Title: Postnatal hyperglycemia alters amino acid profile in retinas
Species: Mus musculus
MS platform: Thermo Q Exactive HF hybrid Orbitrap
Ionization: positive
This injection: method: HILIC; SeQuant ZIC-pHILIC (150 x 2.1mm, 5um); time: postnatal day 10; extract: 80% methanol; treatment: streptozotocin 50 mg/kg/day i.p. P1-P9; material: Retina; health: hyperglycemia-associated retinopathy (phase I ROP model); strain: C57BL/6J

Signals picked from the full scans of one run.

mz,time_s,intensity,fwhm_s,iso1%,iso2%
424.7504,146,7.9e4,10,53,-
663.4540,146,7.6e4,12,-,-
692.5229,146,6.5e4,23,-,-
850.2514,146,5.8e4,8,-,-
734.9325,146,5.6e4,13,-,-
536.5044,146,4.2e4,11,-,-
334.4786,146,3.7e4,10,-,-
774.5438,148,2.8e5,17,-,-
628.1951,148,2.3e5,15,49,40
724.5282,148,1.8e5,24,59,-
702.2144,148,1.7e5,12,61,40
837.6144,148,1.5e5,21,-,-
290.1891,148,1.3e5,9,29,-
654.3323,148,1.3e5,14,40,-
752.5603,148,1.2e5,26,55,-
740.5230,148,1.2e5,24,42,-
776.2328,148,9.7e4,13,55,48
350.2067,148,8.4e4,12,-,-
831.5735,148,8.0e4,18,-,-
796.5858,148,7.8e4,17,-,-
437.4100,148,7.0e4,16,-,-
860.6171,148,7.0e4,17,50,-
851.2529,148,6.7e4,12,-,-
702.5437,148,5.6e4,18,-,-
130.9666,148,5.1e4,138,-,-
334.7295,148,4.5e4,11,-,-
184.0733,148,4.3e4,21,-,-
303.3340,148,4.3e4,10,-,-
924.2708,148,4.1e4,11,79,-
829.5561,148,3.9e4,18,-,-
814.6882,148,3.7e4,10,-,-
716.5593,148,3.7e4,11,-,-
214.0991,148,3.6e4,15,-,-
804.5540,150,3.7e5,20,49,-
854.5699,150,3.5e5,18,59,-
778.5387,150,3.4e5,22,49,-
554.1763,150,3.4e5,16,43,26
746.6066,150,3.1e5,18,54,-
790.5385,150,2.6e5,26,47,-
746.5706,150,2.4e5,17,49,-
750.5445,150,2.1e5,23,60,-
720.5548,150,2.0e5,26,52,18
728.5224,150,1.8e5,33,45,-
836.5222,150,1.6e5,23,47,-
463.1305,150,1.5e5,14,29,-
838.6334,150,1.1e5,17,79,-
814.6336,150,9.9e4,21,68,-
440.3158,150,9.0e4,14,42,-
744.5543,150,8.9e4,26,55,-
760.2035,150,8.6e4,17,-,-
862.6331,150,8.5e4,20,75,-
858.6017,150,8.0e4,14,62,-
445.1202,150,7.8e4,11,-,-
794.6056,150,7.7e4,18,68,-
720.5915,150,7.4e4,22,-,-
792.5902,150,7.1e4,16,59,-
391.2839,150,6.8e4,14,-,-
744.5906,150,6.8e4,20,55,-
734.2107,150,6.5e4,20,-,-
864.6481,150,6.3e4,14,64,-
774.6015,150,6.1e4,18,-,-
416.3735,150,5.5e4,14,-,-
477.2968,150,5.2e4,17,-,-
818.6058,150,5.1e4,13,-,-
772.5847,150,5.0e4,15,-,-
370.2773,150,4.8e4,14,-,-
882.6008,150,4.0e4,13,-,-
806.1560,150,3.5e4,12,-,-
908.6148,150,3.5e4,11,-,-
283.6627,150,3.4e4,14,-,-
732.1962,150,3.3e4,15,-,-
480.1572,152,3.3e5,14,30,19
754.5382,152,2.9e5,23,44,-
371.1011,152,1.7e5,14,-,-
364.3571,152,1.5e5,15,-,-
718.5750,152,1.5e5,22,48,-
506.2539,152,1.3e5,20,39,-
453.4050,152,1.1e5,16,-,-
425.3736,152,9.9e4,15,-,-
489.2272,152,7.6e4,14,-,-
419.3155,152,7.6e4,175,-,-
190.0713,152,7.0e4,14,-,-
387.2793,152,6.6e4,16,-,-
760.9728,152,6.2e4,7,-,-
768.5891,152,6.1e4,17,56,-
434.7802,152,6.1e4,19,-,-
820.5861,152,5.9e4,13,-,-
702.5074,152,5.3e4,16,-,-
520.3691,152,5.1e4,12,-,-
449.2657,152,3.8e4,17,-,-
445.6361,152,3.8e4,13,-,-
83.0473,152,3.6e4,49,-,-
366.3729,153,4.3e5,17,27,-
312.3258,153,4.0e5,17,21,-
354.3364,153,3.2e5,17,23,-
389.1115,153,2.9e5,15,21,19
452.3216,153,2.4e5,15,-,-
310.3101,153,2.1e5,15,27,-
406.1380,153,1.9e5,15,30,-
352.3207,153,1.8e5,17,33,-
347.2479,153,1.8e5,18,27,-
718.5390,153,1.7e5,24,45,-
297.0822,153,1.6e5,18,-,-
565.3155,153,1.5e5,15,39,-
430.2434,153,1.5e5,15,-,-
830.5703,153,1.4e5,21,-,-
362.3415,153,1.1e5,17,-,-
766.5750,153,8.3e4,14,-,-
364.2691,153,8.2e4,183,-,-
674.5052,153,7.0e4,12,-,-
336.3258,153,6.8e4,12,-,-
320.2583,153,6.5e4,12,-,-
256.8502,153,5.2e4,9,-,-
355.0698,153,5.2e4,14,-,-
599.3905,153,5.0e4,11,-,-
360.3259,153,4.9e4,12,-,-
440.4098,153,3.6e4,11,-,-
344.2618,153,3.6e4,11,-,-
550.2331,155,3.2e5,17,25,-
350.3051,155,1.3e5,15,-,-
405.2899,155,1.2e5,18,-,-
283.1611,155,1.1e5,12,-,-
308.2945,155,1.1e5,18,-,-
528.4109,155,9.2e4,17,-,-
356.3520,155,8.2e4,17,-,-
572.4369,155,7.7e4,16,-,-
397.3788,155,5.5e4,14,-,-
472.1789,155,4.9e4,13,-,-
716.5228,155,4.7e4,20,-,-
251.1715,155,4.4e4,9,-,-
298.3104,155,4.0e4,11,-,-
451.1645,155,3.9e4,10,-,-
393.1445,155,3.4e4,7,-,-
223.0636,157,3.0e5,17,-,-
466.1756,157,2.0e5,16,22,-
332.1192,157,1.8e5,15,-,-
325.2008,157,1.1e5,15,-,-
364.2844,157,5.9e4,12,-,-
315.0927,157,5.4e4,10,-,-
396.3319,157,5.3e4,16,-,-
327.2315,157,5.1e4,10,-,-
270.2789,157,4.8e4,15,-,-
306.2427,157,4.6e4,10,-,-
294.2062,159,2.9e5,16,20,-
271.2264,159,1.6e5,13,-,-
558.4214,159,1.5e5,18,35,-
616.4632,159,1.5e5,18,27,-
386.1958,159,9.2e4,16,-,-
484.3842,159,8.8e4,17,-,-
303.2316,159,8.6e4,13,-,-
346.2738,159,8.3e4,10,-,-
299.2578,159,8.2e4,16,-,-
380.1163,159,7.3e4,7,-,-
322.0777,159,6.8e4,20,-,-
392.2543,159,6.6e4,10,-,-
250.1185,159,6.4e4,11,-,-
409.2802,159,6.3e4,11,-,-
368.1532,159,6.1e4,15,-,-
316.1362,159,6.1e4,15,-,-
440.3581,159,5.9e4,13,-,-
760.9571,159,5.4e4,14,-,-
374.1959,159,5.4e4,16,-,-
415.2110,159,5.2e4,13,-,-
321.2058,159,5.0e4,10,-,-
299.0617,159,5.0e4,10,-,-
453.3253,159,4.8e4,12,-,-
312.2319,159,4.5e4,8,-,-
167.0339,159,4.4e4,6,-,-
449.1489,159,4.3e4,12,-,-
734.9230,159,3.9e4,14,-,-
327.0078,160,3.2e5,15,-,-
277.1796,160,3.1e5,13,-,-
329.0048,160,2.8e5,15,-,-
404.3514,160,2.6e5,10,24,-
101.0602,160,2.5e5,20,-,-
279.1589,160,2.3e5,18,-,-
129.0547,160,1.7e5,18,-,-
282.2789,160,1.5e5,19,-,-
295.2266,160,1.5e5,16,-,-
111.0444,160,1.4e5,18,-,-
277.2159,160,1.3e5,16,-,-
327.3084,160,1.1e5,16,-,-
203.1066,160,9.4e4,17,-,-
331.0020,160,9.2e4,16,-,-
314.2687,160,6.4e4,16,-,-
83.0491,160,6.3e4,28,-,-
355.3681,160,5.3e4,13,-,-
468.1909,160,4.6e4,13,-,-
500.3794,162,3.4e5,18,23,-
277.1280,162,2.3e5,11,-,-
276.2167,162,2.2e5,13,-,-
221.1172,162,2.2e5,17,-,-
147.0651,162,2.0e5,14,-,-
286.2374,162,1.9e5,18,-,-
263.2004,162,1.8e5,14,-,-
416.2276,162,1.8e5,15,-,-
272.2580,162,1.5e5,19,-,-
387.3156,162,1.5e5,16,-,-
294.1545,162,1.5e5,12,-,-
314.3052,162,1.4e5,15,-,-
119.0494,162,1.3e5,19,-,-
285.2210,162,1.1e5,18,-,-
306.2789,162,1.1e5,15,-,-
340.2844,162,1.0e5,15,-,-
343.1988,162,1.0e5,14,-,-
348.2895,162,9.9e4,19,-,-
237.1122,162,9.4e4,19,-,-
266.1385,162,8.4e4,14,-,-
288.2530,162,8.3e4,15,-,-
155.1430,162,7.2e4,9,-,-
256.2633,162,6.9e4,15,-,-
330.2637,162,6.7e4,11,-,-
308.2793,162,6.5e4,8,-,-
293.2109,162,5.9e4,12,-,-
334.2949,162,5.7e4,9,-,-
280.2634,162,5.4e4,18,-,-
293.1746,162,5.3e4,10,-,-
297.1697,162,4.7e4,11,-,-
432.2379,163,3.2e5,16,33,-
272.2005,163,3.0e5,19,19,-
731.6068,163,2.7e5,34,-,-
190.0497,163,2.6e5,12,-,-
295.1902,163,2.5e5,13,-,-
246.0978,163,2.4e5,16,-,-
369.1696,163,2.2e5,14,25,-
91.0548,163,1.8e5,16,-,-
328.2117,163,1.6e5,16,-,-
790.3802,163,1.5e5,10,42,-
326.1959,163,1.4e5,11,-,-
485.3585,163,1.4e5,16,-,-
161.0961,163,1.3e5,15,-,-
262.1435,163,1.2e5,16,-,-
507.1844,163,1.2e5,17,-,-
321.1695,163,9.6e4,11,-,-
297.2423,163,9.3e4,16,-,-
314.1958,163,8.7e4,14,-,-
195.0652,163,8.6e4,10,-,-
134.0965,163,8.5e4,19,-,-
312.2165,163,8.4e4,11,-,-
165.0546,163,8.3e4,13,-,-
338.1959,163,8.0e4,12,-,-
460.2691,163,7.7e4,14,-,-
508.2226,163,7.5e4,19,-,-
344.2065,163,6.6e4,16,-,-
828.5521,163,6.5e4,48,-,-
309.1694,163,6.3e4,14,-,-
436.2534,163,6.2e4,8,-,-
326.1783,163,6.2e4,20,-,-
412.1798,163,5.8e4,13,-,-
294.2274,163,5.6e4,11,-,-
813.6849,163,5.5e4,33,-,-
157.0495,163,5.4e4,8,-,-
298.2740,163,4.6e4,15,-,-
118.0654,165,3.3e5,17,-,-
277.7116,165,3.2e5,22,46,-
413.1761,165,2.6e5,17,23,-
209.0596,165,2.4e5,14,-,-
159.0651,165,2.2e5,11,-,-
210.1349,165,2.1e5,11,-,-
429.2068,165,1.9e5,16,-,-
367.2686,165,1.7e5,14,-,-
338.1417,165,1.5e5,14,-,-
246.1521,165,1.4e5,10,-,-
281.1018,165,1.1e5,19,-,-
285.1331,165,7.8e4,14,-,-
570.2828,165,7.6e4,16,-,-
241.1797,165,7.1e4,27,-,-
400.2442,165,6.7e4,150,-,-
213.1483,165,6.5e4,12,-,-
249.1847,165,6.2e4,18,-,-
286.2009,165,5.6e4,14,-,-
526.3137,165,5.6e4,16,-,-
514.3587,165,5.4e4,11,-,-
332.2792,165,5.3e4,9,-,-
445.2332,165,5.0e4,11,-,-
330.2273,165,4.9e4,11,-,-
286.2738,165,4.6e4,11,-,-
729.5908,165,4.0e4,15,-,-
703.5753,166,3.9e5,33,41,-
288.1050,166,3.4e5,16,20,-
239.1276,166,2.9e5,16,-,-
235.1329,166,2.6e5,22,-,-
258.2061,166,2.6e5,16,-,-
241.0856,166,2.4e5,16,25,-
426.3574,166,2.2e5,22,27,-
177.1135,166,1.5e5,11,-,-
409.1617,166,1.2e5,17,-,-
163.0753,166,1.1e5,16,-,-
249.1119,166,1.0e5,19,-,-
269.2109,166,7.8e4,16,-,-
260.0771,166,7.5e4,11,-,-
302.2324,166,7.1e4,12,-,-
490.2434,166,6.5e4,8,-,-
93.0704,166,6.5e4,17,-,-
272.2217,166,6.0e4,12,-,-
246.1489,166,5.7e4,12,-,-
526.2931,168,3.8e5,20,30,-
194.1400,168,3.6e5,9,-,-
225.1485,168,2.0e5,17,-,-
370.2586,168,1.8e5,14,-,-
191.1640,168,1.7e5,13,-,-
456.3169,168,9.3e4,11,-,-
209.1536,168,7.3e4,30,-,-
267.0618,168,7.3e4,12,-,-
353.2080,168,7.1e4,11,-,-
249.1484,168,6.2e4,19,-,-
308.2066,168,5.8e4,8,-,-
211.1691,168,5.7e4,17,-,-
223.1692,168,4.2e4,9,-,-
218.0667,169,4.3e5,11,-,-
267.1853,169,3.5e5,17,18,-
295.1802,169,3.2e5,16,-,-
228.1955,169,2.3e5,21,-,-
158.1539,169,1.5e5,11,-,-
404.0624,169,1.3e5,9,-,-
246.1699,169,1.1e5,21,-,-
214.1799,169,1.1e5,12,-,-
448.3419,169,9.9e4,19,-,-
172.1695,169,9.8e4,16,-,-
229.1995,169,7.2e4,12,-,-
221.0776,169,7.0e4,6,-,-
197.1534,169,6.9e4,14,-,-
123.1171,169,6.8e4,30,-,-
328.1540,169,6.8e4,11,-,-
118.0865,169,6.7e4,14,-,-
207.1378,169,4.9e4,10,-,-
498.3459,169,4.7e4,11,-,-
237.1485,171,1.3e5,14,-,-
304.1806,171,1.2e5,18,-,-
236.1278,171,1.2e5,12,-,-
424.3418,171,1.2e5,17,-,-
181.1222,171,9.9e4,14,-,-
256.1694,171,8.8e4,11,-,-
171.1015,171,8.3e4,8,-,-
111.0808,171,8.3e4,20,-,-
265.1434,171,7.9e4,9,-,-
192.1381,171,7.6e4,14,-,-
267.1586,171,7.6e4,14,-,-
213.0910,171,7.3e4,18,-,-
302.1959,171,7.2e4,11,-,-
428.3733,171,6.6e4,19,-,-
297.0724,171,5.9e4,13,-,-
272.1853,171,5.7e4,9,-,-
253.1795,171,5.6e4,16,-,-
272.1312,172,4.1e5,12,-,-
522.3555,172,3.8e5,17,21,-
224.1854,172,3.5e5,11,-,-
130.0322,172,3.3e5,19,-,-
331.2046,172,3.2e5,14,23,-
258.1487,172,2.9e5,17,24,-
482.3240,172,2.5e5,21,31,-
255.1587,172,2.3e5,14,-,-
568.3399,172,2.0e5,20,37,-
502.2926,172,1.6e5,18,-,-
332.0850,172,1.5e5,15,-,-
123.0807,172,1.4e5,25,-,-
251.1274,172,1.2e5,12,-,-
224.1278,172,1.1e5,15,-,-
239.1638,172,1.0e5,16,-,-
217.1067,172,9.5e4,11,-,-
217.1220,172,9.3e4,14,-,-
169.1224,172,9.0e4,27,-,-
229.0744,172,8.5e4,11,-,-
335.2117,172,8.4e4,16,-,-
334.0831,172,8.3e4,9,-,-
276.1383,172,7.9e4,9,-,-
298.1469,172,7.9e4,16,-,-
225.1348,172,7.7e4,11,-,-
233.1175,172,6.1e4,12,-,-
466.3292,172,5.2e4,10,-,-
242.1743,172,5.2e4,18,-,-
363.9813,172,5.0e4,19,-,-
233.1538,172,4.5e4,11,-,-
400.3420,174,4.0e5,18,25,-
240.1640,174,3.2e5,17,-,-
202.1224,174,2.6e5,17,-,-
398.3262,174,1.2e5,20,-,-
239.0306,174,1.1e5,11,-,-
200.1642,174,9.9e4,11,-,-
218.1540,174,8.3e4,21,-,-
234.1338,174,8.1e4,11,-,-
228.1229,174,7.8e4,15,-,-
163.1117,174,7.0e4,14,-,-
480.3084,174,6.9e4,17,-,-
370.3548,174,6.7e4,19,-,-
121.1014,174,6.3e4,22,-,-
351.1558,174,6.2e4,12,-,-
179.1066,174,6.1e4,30,-,-
193.1222,174,5.6e4,37,-,-
296.1836,174,5.5e4,13,-,-
253.9792,176,2.2e5,37,-,-
237.8982,176,1.5e5,18,67,-
149.0597,176,1.4e5,12,-,-
211.0964,176,1.4e5,12,-,-
222.0417,176,9.4e4,10,-,-
241.1540,176,7.9e4,32,-,-
260.1313,176,6.6e4,17,-,-
279.0929,176,6.4e4,18,-,-
177.1273,176,5.3e4,19,-,-
230.2109,176,5.0e4,11,-,-
